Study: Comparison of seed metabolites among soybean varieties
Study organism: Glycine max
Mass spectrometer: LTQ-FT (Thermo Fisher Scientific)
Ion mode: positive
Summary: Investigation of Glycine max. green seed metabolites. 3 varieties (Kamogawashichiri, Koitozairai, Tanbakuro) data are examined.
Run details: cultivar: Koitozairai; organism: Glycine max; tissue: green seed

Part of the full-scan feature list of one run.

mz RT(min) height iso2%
1069.178 32.78 1.8e3 -
534.711 32.78 1.7e3 -
1070.062 32.78 1.5e3 -
1069.344 32.81 5.8e3 -
1070.695 32.81 5.3e3 -
356.522 32.81 2.1e3 -
356.505 32.81 1.9e3 -
1070.794 32.81 1.7e3 -
356.487 32.81 1.1e3 -
535.805 32.81 8.9e2 -
1069.725 32.85 5.0e3 34
1103.704 32.85 4.9e3 -
1069.315 32.85 4.8e3 -
534.735 32.85 4.1e3 -
535.273 32.85 4.0e3 -
1069.758 32.85 3.5e3 -
534.726 32.85 3.5e3 -
1069.278 32.85 3.4e3 -
1070.346 32.85 2.8e3 -
228.196 32.85 2.5e3 -
767.457 32.85 2.4e3 -
535.246 32.85 1.8e3 -
1069.824 32.85 1.4e3 -
1070.211 32.85 1.4e3 -
1069.143 32.85 1.3e3 -
1069.103 32.85 1.1e3 -
1072.415 32.88 1.5e3 -
1069.863 32.88 1.5e3 -
1069.895 32.88 1.4e3 -
610.259 32.88 1.3e3 -
356.514 32.88 1.2e3 -
1071.319 32.88 9.9e2 -
198.185 32.88 9.1e2 -
316.274 32.93 1.3e3 -
376.008 32.93 8.6e2 -
391.285 32.96 1.4e3 -
1073.541 32.96 1.0e3 -
1118.551 32.96 1.0e3 -
188.016 32.96 8.7e2 -
810.370 33.00 2.5e3 -
